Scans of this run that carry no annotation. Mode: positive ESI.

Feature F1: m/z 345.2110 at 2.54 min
- Major (above 25% of base peak): 187.1437, 136.0769, 215.1397, 248.1620
- Moderate (5-25%): 129.1016, 243.1130, 239.1097, 244.1605, 130.0823, 257.1209, 226.1523, 141.1008, 115.0510, 147.1107, 138.0637, 186.1170, 140.0696, 188.1424

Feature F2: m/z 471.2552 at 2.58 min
- Major (above 25% of base peak): 215.1385, 136.0651, 186.0857, 129.1017
- Moderate (5-25%): 110.0717, 187.0905, 244.1226, 197.1236, 156.0770, 229.1251, 212.1044, 141.0641, 103.1035, 244.1667, 223.1488, 115.0893, 468.2408, 185.0562

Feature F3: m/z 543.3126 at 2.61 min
- Major (above 25% of base peak): 543.3111, 129.1020, 248.1591, 173.0914, 147.1111, 248.2010
- Moderate (5-25%): 397.1990, 155.0770, 155.1174, 412.2281, 197.1233, 130.0859, 281.0599, 126.0942, 268.1646, 301.0839, 362.1958, 283.1467

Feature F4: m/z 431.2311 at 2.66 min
- Major (above 25% of base peak): 229.1536, 231.0948, 129.1017, 242.1466, 143.1165, 132.1006, 229.1161, 203.1032, 187.1070, 110.0717, 215.1400, 203.1369, 314.1751, 228.1291, 169.0963, 226.1521, 189.1210, 299.1711

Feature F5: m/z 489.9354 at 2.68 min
- Major (above 25% of base peak): 231.0974, 203.1001, 230.1115, 127.0844, 488.3073, 155.0813, 244.1588, 167.1150, 229.1145, 412.7733, 168.0617, 185.0906, 229.1477, 309.1186, 211.1420, 243.1295
- Moderate (5-25%): 204.1279, 136.0674

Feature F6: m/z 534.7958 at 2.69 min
- Major (above 25% of base peak): 155.0803, 252.1336, 127.0855, 457.7587, 349.1831, 458.2632
- Moderate (5-25%): 253.1394, 534.7941, 195.1110, 224.1398, 244.1278, 360.7088, 318.1454, 156.0850, 361.2036, 458.7583, 129.1032, 475.2177

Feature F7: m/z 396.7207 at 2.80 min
- Major (above 25% of base peak): 129.1021, 131.0815, 286.1502, 159.0761, 189.0893, 136.0748, 153.0660, 120.0796, 229.1552, 147.1101, 197.1253, 199.1081, 215.1362, 266.1182
- Moderate (5-25%): 115.0879, 226.1151, 288.2046, 113.0693

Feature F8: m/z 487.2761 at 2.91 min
- Major (above 25% of base peak): 229.1546, 395.2192, 129.1003, 156.0768, 201.1246, 215.1361, 229.1189, 147.1106, 171.1147, 243.1323, 372.1815, 231.0985, 186.1194, 226.0754
- Moderate (5-25%): 244.1325, 183.1455, 242.1403, 189.1276

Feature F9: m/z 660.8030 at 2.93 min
- Major (above 25% of base peak): 660.8058, 129.1014, 226.1172
- Moderate (5-25%): 244.1318, 352.1087, 437.2001, 625.2682, 299.1688, 417.2314, 629.8048, 353.1719, 187.1432, 543.2891, 130.0473, 421.6773, 596.7748, 227.0677, 304.1544

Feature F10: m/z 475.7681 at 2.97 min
- Major (above 25% of base peak): 404.7292, 132.1002, 405.2307, 201.1236, 229.1521, 215.1355, 143.0817, 229.1158, 246.1497, 393.2033, 120.0791
- Moderate (5-25%): 356.2037, 357.2115, 136.0754, 298.1349, 356.7047, 346.1954, 150.0591

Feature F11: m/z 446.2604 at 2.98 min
- Major (above 25% of base peak): 198.0860, 188.1036, 171.0735, 153.0639, 216.0982, 173.1250, 170.0934, 130.0867, 172.0741
- Moderate (5-25%): 110.0721, 133.0576, 143.0812, 161.0783, 201.1217, 147.1199, 132.1017, 301.1354, 231.1701

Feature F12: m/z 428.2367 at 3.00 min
- Major (above 25% of base peak): 215.1367
- Moderate (5-25%): 201.1225, 244.1609, 120.0821, 183.1526, 217.0829, 227.1049, 203.1013, 216.1442, 166.0868, 397.1860, 398.1986, 203.1519, 129.1037, 187.1072, 232.1239, 229.1724, 279.1388

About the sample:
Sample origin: Homo sapiens
Acquired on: maXis
Study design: Sputum from cystic fibrosis patients was cultured at different pH values (5 to 8.5) to see how pH changes the sputum metabolome. Each patient sample is compared across the pH series, with uncultured sputum and a control series (Con) also included.
Clinical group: cystic fibrosis
Material: cystic fibrosis sputum
Treatment: uncultured sputum
Study: WinCF pH Experiment Dec 2015
Repository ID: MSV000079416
